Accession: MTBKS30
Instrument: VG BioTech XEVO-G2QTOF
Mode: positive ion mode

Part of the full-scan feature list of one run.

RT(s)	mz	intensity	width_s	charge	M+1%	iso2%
125	282.155	2.1e2	2	-	-	-
125	351.096	1.2e2	5	-	-	-
125	400.146	3.3e2	4	1	28	-
125	151.037	2.3e2	1	-	-	-
125	213.075	1.7e2	3	-	-	-
125	182.986	1.6e2	2	-	-	-
125	319.081	1.4e2	5	-	-	-
125	130.049	1.1e2	5	-	-	-
126	172.580	3.9e2	5	-	-	-
126	153.057	2.2e2	5	-	-	-
126	209.067	1.8e2	5	-	-	-
126	166.083	1.3e2	1	-	-	-
126	349.085	2.2e2	7	-	-	-
126	310.187	2.2e2	2	-	-	-
126	227.092	2.1e2	4	-	-	-
126	221.095	1.8e2	3	-	-	-
126	380.036	1.6e2	2	-	-	-
126	415.197	1.5e2	2	-	-	-
126	319.046	1.5e2	2	-	-	-
126	182.051	1.3e2	3	-	-	-
126	499.211	1.3e2	2	-	-	-
126	109.027	1.2e2	10	-	-	-
126	153.134	1.1e2	2	-	-	-
126	202.951	2.5e2	8	-	-	-
126	397.178	2.4e2	1	-	-	-
126	111.020	1.8e2	9	-	-	-
126	361.143	1.6e2	4	-	-	-
126	184.987	1.6e2	3	-	-	-
126	195.074	1.3e2	2	-	-	-
126	199.988	1.2e2	6	-	-	-
126	139.040	2.6e2	2	-	-	-
126	158.071	1.9e2	1	-	-	-
126	171.110	1.4e2	2	-	-	-
126	301.153	1.3e2	2	-	-	-
126	197.086	1.1e2	2	-	-	-
126	188.089	1.1e2	3	-	-	-
127	190.050	3.7e2	3	-	-	-
127	183.062	2.6e2	3	-	-	-
127	167.073	2.5e2	3	-	-	-
127	397.183	2.2e2	3	-	-	-
127	209.084	2.1e2	2	-	-	-
127	135.068	1.8e2	3	-	-	-
127	197.078	1.7e2	2	-	-	-
127	277.071	1.5e2	2	-	-	-
127	180.100	1.4e2	1	-	-	-
127	157.999	1.2e2	4	-	-	-
127	140.071	1.2e2	4	-	-	-
127	141.054	1.1e2	11	-	-	-
127	200.091	3.7e2	4	-	-	-
127	225.085	2.1e2	3	-	-	-
127	195.068	1.8e2	3	-	-	-
127	161.021	1.4e2	7	-	-	-
128	506.137	3.0e2	4	-	-	-
128	311.140	2.0e2	4	-	-	-
128	127.572	1.4e2	6	-	-	-
128	707.175	1.2e2	3	-	-	-
128	345.150	4.4e2	3	-	-	-
128	190.108	4.0e2	6	-	-	-
128	345.138	3.7e2	3	-	-	-
128	150.072	3.2e2	4	-	-	-
128	131.071	2.2e2	4	-	-	-
128	158.077	1.7e2	3	-	-	-
128	183.065	1.4e2	5	-	-	-
129	144.103	3.0e2	2	-	-	-
129	169.974	2.7e2	4	-	-	-
129	169.046	2.3e2	4	-	-	-
129	409.052	2.0e2	6	-	-	-
129	385.116	1.6e2	3	-	-	-
129	197.047	3.6e2	4	-	-	-
129	371.102	3.4e2	7	-	-	-
129	426.025	2.9e2	4	-	-	-
129	354.096	2.2e2	3	-	-	-
129	145.026	2.1e2	4	-	-	-
129	313.085	2.0e2	7	-	-	-
129	796.108	1.8e2	6	-	-	-
129	366.078	1.5e2	2	-	-	-
129	392.089	1.2e2	6	-	-	-
130	321.075	3.2e2	7	-	-	-
130	798.135	2.9e2	7	1	68	-
130	390.136	2.6e2	5	-	-	-
130	388.126	2.4e2	2	-	-	-
130	152.070	1.8e2	3	-	-	-
130	413.069	1.6e2	6	-	-	-
130	570.153	1.3e2	3	-	-	-
131	111.046	2.4e2	9	-	-	-
131	121.085	2.0e2	4	-	-	-
131	130.962	1.7e2	7	-	-	-
131	154.083	1.5e2	5	-	-	-
131	291.092	1.1e2	4	-	-	-
133	150.093	3.5e2	4	-	-	-
133	259.131	2.7e2	4	-	-	-
133	182.980	1.1e2	5	-	-	-
133	147.066	4.2e2	8	-	-	-
133	171.063	2.5e2	4	-	-	-
133	249.126	2.0e2	5	-	-	-
133	151.033	1.9e2	5	-	-	-
133	328.112	1.8e2	2	-	-	-
133	426.033	1.8e2	5	-	-	-
133	113.060	1.3e2	7	-	-	-
134	309.095	2.1e2	3	-	-	-
